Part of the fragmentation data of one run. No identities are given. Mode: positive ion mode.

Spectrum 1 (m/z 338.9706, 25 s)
338.966|5
256.964|100
226.978|30
220.945|22
137.096|9
111.042|29

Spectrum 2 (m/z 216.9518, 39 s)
151.083|18
114.916|19
98.975|100

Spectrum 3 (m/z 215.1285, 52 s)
215.125|100
187.183|9
157.025|28
121.027|5

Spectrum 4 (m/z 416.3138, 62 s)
398.818|6
334.923|100
288.828|8
256.966|8
255.120|6
133.101|4

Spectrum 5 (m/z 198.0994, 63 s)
198.101|34
182.065|8
154.108|7
140.073|100
124.044|21
112.078|33
70.047|19

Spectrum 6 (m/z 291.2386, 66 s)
291.235|100
229.144|18
127.111|4
85.028|98

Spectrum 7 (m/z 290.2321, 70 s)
229.143|19
127.111|5
85.028|100

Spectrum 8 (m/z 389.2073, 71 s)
327.110|9
285.103|4
283.121|22
267.095|8
257.102|10
244.088|6
225.080|10
183.068|41
182.997|82
161.071|5
103.133|6
98.975|100

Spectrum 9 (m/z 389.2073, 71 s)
389.202|44
328.115|5
327.111|100
283.120|5
230.938|5
182.996|49
127.109|7
98.975|18

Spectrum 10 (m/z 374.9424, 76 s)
374.938|100
356.901|5
354.834|3
272.909|9
256.969|10
240.906|3
216.948|84
135.079|26

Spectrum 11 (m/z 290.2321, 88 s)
229.143|25
147.121|11
127.111|4
85.028|100

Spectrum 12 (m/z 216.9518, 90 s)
115.051|13
114.916|20
98.975|100
83.048|6

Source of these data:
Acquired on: 6560 Q-TOF LC/MS
Study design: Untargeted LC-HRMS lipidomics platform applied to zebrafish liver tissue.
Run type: pooled QC
Project: Lipidomics of zebrafish liver tissues
Keywords: lipidomics
MassIVE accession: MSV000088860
